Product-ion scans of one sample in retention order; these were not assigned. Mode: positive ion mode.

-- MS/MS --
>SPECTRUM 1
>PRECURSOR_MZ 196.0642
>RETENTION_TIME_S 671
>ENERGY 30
MZ | RelativeIntensity
---: | ---:
81.070 | 16
84.045 | 17
95.086 | 20
196.065 | 100

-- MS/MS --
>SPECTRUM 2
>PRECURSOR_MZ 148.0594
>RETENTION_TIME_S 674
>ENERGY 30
MZ | RelativeIntensity
---: | ---:
63.007 | 51
82.065 | 34
82.928 | 25
84.044 | 60
89.022 | 32
93.025 | 24
94.890 | 21
98.060 | 28
130.051 | 39
133.824 | 24
148.060 | 100

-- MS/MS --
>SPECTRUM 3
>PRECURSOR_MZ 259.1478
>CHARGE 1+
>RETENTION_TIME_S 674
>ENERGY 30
MZ | RelativeIntensity
---: | ---:
56.555 | 82
69.127 | 87
82.571 | 100
84.000 | 78
89.642 | 74
89.776 | 70
96.874 | 77
131.066 | 82

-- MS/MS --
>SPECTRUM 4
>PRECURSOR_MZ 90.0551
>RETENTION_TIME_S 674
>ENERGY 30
MZ | RelativeIntensity
---: | ---:
72.081 | 100

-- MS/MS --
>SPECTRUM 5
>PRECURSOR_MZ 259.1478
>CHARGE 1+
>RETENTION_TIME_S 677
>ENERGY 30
MZ | RelativeIntensity
---: | ---:
98.017 | 82
105.111 | 87
154.970 | 100
199.017 | 100

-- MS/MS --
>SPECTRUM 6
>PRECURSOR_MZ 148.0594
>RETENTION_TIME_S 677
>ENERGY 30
MZ | RelativeIntensity
---: | ---:
55.055 | 50
63.007 | 61
82.065 | 86
84.045 | 100
88.986 | 46
89.022 | 46
102.055 | 51
103.038 | 44
108.084 | 47
148.060 | 87

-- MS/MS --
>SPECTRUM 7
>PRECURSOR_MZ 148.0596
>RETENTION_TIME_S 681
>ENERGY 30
MZ | RelativeIntensity
---: | ---:
55.055 | 57
63.007 | 52
65.074 | 47
84.044 | 100
102.055 | 63
103.038 | 57
148.059 | 93

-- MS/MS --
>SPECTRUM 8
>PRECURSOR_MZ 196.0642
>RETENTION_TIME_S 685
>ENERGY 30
MZ | RelativeIntensity
---: | ---:
84.044 | 23
95.086 | 20
196.065 | 100

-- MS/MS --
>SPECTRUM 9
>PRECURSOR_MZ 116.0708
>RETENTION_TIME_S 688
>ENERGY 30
MZ | RelativeIntensity
---: | ---:
70.065 | 100
116.071 | 29

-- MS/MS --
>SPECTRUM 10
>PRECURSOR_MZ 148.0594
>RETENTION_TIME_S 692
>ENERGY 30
MZ | RelativeIntensity
---: | ---:
55.055 | 44
82.065 | 29
84.045 | 100
148.059 | 38

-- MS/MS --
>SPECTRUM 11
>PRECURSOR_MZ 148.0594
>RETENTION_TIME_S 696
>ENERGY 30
MZ | RelativeIntensity
---: | ---:
55.054 | 69
82.065 | 54
84.045 | 100
89.022 | 51
102.055 | 85
148.060 | 68

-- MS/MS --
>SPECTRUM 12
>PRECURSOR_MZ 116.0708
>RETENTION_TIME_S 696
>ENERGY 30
MZ | RelativeIntensity
---: | ---:
70.065 | 100
116.071 | 31

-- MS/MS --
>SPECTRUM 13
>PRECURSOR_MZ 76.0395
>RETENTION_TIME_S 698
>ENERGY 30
MZ | RelativeIntensity
---: | ---:
52.422 | 20
52.737 | 23
58.066 | 90
71.308 | 24
76.040 | 100

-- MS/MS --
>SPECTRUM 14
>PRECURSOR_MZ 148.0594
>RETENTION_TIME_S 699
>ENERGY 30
MZ | RelativeIntensity
---: | ---:
51.270 | 21
53.834 | 23
63.007 | 38
82.490 | 24
84.044 | 100
134.461 | 22

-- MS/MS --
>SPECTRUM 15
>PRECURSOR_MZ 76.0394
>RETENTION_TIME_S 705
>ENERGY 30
MZ | RelativeIntensity
---: | ---:
58.065 | 100
76.039 | 40

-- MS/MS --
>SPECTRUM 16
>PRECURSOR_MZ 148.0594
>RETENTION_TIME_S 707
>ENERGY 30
MZ | RelativeIntensity
---: | ---:
55.054 | 24
63.007 | 42
84.044 | 49
102.055 | 28
103.038 | 34
148.060 | 100

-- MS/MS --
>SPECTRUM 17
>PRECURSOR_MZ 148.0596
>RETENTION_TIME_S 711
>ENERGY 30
MZ | RelativeIntensity
---: | ---:
55.055 | 29
84.045 | 100
120.982 | 23
148.060 | 33

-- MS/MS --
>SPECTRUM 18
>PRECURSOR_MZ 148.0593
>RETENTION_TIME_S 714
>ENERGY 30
MZ | RelativeIntensity
---: | ---:
63.007 | 25
84.044 | 100
102.055 | 22
148.059 | 45

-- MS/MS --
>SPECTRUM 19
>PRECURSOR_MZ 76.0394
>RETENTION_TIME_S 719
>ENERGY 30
MZ | RelativeIntensity
---: | ---:
52.539 | 20
58.065 | 100
72.503 | 23

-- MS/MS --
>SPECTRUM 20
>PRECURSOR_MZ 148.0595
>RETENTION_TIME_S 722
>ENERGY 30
MZ | RelativeIntensity
---: | ---:
55.054 | 26
59.928 | 20
63.007 | 24
84.044 | 100
148.059 | 52

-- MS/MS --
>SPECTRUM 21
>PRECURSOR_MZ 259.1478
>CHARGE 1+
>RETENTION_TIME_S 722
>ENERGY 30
MZ | RelativeIntensity
---: | ---:
101.880 | 21
154.969 | 100
176.223 | 23
190.070 | 25

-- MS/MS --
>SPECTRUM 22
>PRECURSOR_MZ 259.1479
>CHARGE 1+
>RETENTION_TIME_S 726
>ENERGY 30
MZ | RelativeIntensity
---: | ---:
65.078 | 14
154.969 | 100
188.483 | 17
205.747 | 18

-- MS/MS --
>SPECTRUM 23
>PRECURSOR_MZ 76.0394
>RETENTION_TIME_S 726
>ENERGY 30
MZ | RelativeIntensity
---: | ---:
58.065 | 100
73.116 | 18
76.039 | 41

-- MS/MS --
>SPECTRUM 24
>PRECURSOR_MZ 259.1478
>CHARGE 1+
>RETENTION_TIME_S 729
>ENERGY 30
MZ | RelativeIntensity
---: | ---:
58.681 | 10
102.692 | 11
105.111 | 12
154.970 | 100

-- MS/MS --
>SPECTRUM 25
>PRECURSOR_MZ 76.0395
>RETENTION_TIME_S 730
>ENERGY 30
MZ | RelativeIntensity
---: | ---:
58.066 | 100
65.352 | 24
76.040 | 59

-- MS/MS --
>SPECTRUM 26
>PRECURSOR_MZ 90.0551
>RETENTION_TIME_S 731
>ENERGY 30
MZ | RelativeIntensity
---: | ---:
72.081 | 100

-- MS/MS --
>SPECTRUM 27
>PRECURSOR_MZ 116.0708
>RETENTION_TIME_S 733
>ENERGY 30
MZ | RelativeIntensity
---: | ---:
70.065 | 100
116.071 | 30

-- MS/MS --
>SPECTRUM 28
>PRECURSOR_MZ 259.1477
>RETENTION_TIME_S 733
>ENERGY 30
MZ | RelativeIntensity
---: | ---:
58.355 | 17
65.571 | 18
65.968 | 16
76.408 | 20
154.969 | 100
185.398 | 21
217.555 | 64
219.109 | 18

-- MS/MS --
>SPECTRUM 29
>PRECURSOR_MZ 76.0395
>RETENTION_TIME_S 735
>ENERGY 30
MZ | RelativeIntensity
---: | ---:
58.066 | 100
61.162 | 24
76.040 | 48

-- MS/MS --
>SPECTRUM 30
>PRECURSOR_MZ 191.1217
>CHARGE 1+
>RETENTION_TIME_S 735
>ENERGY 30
MZ | RelativeIntensity
---: | ---:
62.060 | 80
105.963 | 58
124.039 | 100
146.063 | 58

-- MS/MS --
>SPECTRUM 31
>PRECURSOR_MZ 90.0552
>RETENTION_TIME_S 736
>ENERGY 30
MZ | RelativeIntensity
---: | ---:
72.081 | 100
90.055 | 10

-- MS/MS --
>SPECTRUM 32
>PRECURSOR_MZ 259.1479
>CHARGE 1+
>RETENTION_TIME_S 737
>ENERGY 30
MZ | RelativeIntensity
---: | ---:
60.199 | 18
70.521 | 18
146.061 | 29
148.590 | 16
154.970 | 100
220.492 | 40
255.718 | 18

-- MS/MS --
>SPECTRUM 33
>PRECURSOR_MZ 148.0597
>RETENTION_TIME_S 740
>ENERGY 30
MZ | RelativeIntensity
---: | ---:
82.065 | 31
84.044 | 100
103.038 | 38
148.060 | 43

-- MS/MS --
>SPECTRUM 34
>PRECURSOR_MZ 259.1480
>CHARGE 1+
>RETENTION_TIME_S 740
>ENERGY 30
MZ | RelativeIntensity
---: | ---:
96.847 | 20
121.281 | 21
137.501 | 20
154.969 | 100
159.603 | 21

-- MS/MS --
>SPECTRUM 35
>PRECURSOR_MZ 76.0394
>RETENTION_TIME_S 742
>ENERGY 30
MZ | RelativeIntensity
---: | ---:
54.098 | 20
58.065 | 100
68.470 | 25
68.580 | 22
76.040 | 52

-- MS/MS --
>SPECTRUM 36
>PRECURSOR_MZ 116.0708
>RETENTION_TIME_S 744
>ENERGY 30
MZ | RelativeIntensity
---: | ---:
70.065 | 100
116.071 | 30

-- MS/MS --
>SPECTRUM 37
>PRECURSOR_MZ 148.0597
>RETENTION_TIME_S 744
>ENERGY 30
MZ | RelativeIntensity
---: | ---:
55.054 | 55
63.006 | 47
84.044 | 100
89.023 | 59
148.059 | 59

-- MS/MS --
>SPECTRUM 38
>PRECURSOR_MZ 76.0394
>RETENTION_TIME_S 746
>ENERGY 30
MZ | RelativeIntensity
---: | ---:
58.066 | 100
70.492 | 41
72.651 | 42
73.253 | 49
76.039 | 79

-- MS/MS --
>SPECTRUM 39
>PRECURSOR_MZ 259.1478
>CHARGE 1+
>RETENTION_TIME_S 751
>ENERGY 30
MZ | RelativeIntensity
---: | ---:
53.999 | 21
62.025 | 17
154.969 | 100
164.213 | 18

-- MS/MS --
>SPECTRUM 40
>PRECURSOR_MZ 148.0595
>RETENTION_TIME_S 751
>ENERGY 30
MZ | RelativeIntensity
---: | ---:
62.901 | 17
84.044 | 100
102.055 | 32
130.050 | 23

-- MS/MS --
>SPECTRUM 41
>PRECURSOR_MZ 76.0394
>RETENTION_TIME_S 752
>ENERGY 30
MZ | RelativeIntensity
---: | ---:
54.784 | 44
55.405 | 41
58.065 | 56
76.040 | 100

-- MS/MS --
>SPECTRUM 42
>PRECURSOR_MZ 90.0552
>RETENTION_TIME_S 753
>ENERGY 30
MZ | RelativeIntensity
---: | ---:
72.081 | 100

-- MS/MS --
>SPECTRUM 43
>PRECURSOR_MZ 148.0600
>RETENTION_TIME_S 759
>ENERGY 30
MZ | RelativeIntensity
---: | ---:
60.148 | 15
60.674 | 14
74.598 | 17
82.065 | 19
84.044 | 100
102.055 | 16

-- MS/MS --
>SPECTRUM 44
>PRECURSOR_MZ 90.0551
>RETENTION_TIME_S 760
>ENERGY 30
MZ | RelativeIntensity
---: | ---:
72.081 | 100
90.055 | 9

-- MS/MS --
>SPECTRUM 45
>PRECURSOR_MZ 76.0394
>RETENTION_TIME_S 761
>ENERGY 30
MZ | RelativeIntensity
---: | ---:
52.213 | 25
58.066 | 49
72.233 | 28
76.040 | 100

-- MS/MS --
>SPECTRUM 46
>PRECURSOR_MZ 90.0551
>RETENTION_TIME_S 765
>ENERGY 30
MZ | RelativeIntensity
---: | ---:
72.081 | 100

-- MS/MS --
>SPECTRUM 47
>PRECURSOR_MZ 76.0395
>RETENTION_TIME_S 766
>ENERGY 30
MZ | RelativeIntensity
---: | ---:
58.066 | 44
76.040 | 100

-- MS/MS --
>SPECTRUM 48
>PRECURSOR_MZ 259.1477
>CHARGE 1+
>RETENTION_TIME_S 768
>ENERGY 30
MZ | RelativeIntensity
---: | ---:
105.111 | 81
105.914 | 79
213.099 | 100
245.245 | 94

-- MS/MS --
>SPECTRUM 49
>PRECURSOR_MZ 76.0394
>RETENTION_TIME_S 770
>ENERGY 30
MZ | RelativeIntensity
---: | ---:
58.065 | 100
68.409 | 23
76.039 | 57

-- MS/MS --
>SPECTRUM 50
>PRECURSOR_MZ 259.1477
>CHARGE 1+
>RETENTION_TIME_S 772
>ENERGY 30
MZ | RelativeIntensity
---: | ---:
71.965 | 21
89.925 | 23
105.111 | 39
154.969 | 100

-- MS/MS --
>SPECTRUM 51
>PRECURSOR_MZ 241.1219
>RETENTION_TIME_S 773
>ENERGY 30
MZ | RelativeIntensity
---: | ---:
196.064 | 100

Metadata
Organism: Arabidopsis thaliana
MS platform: Thermo Q Exactive HF hybrid Orbitrap
This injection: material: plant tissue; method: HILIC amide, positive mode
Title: Arabidopsis Nit1 knockout metabolomics
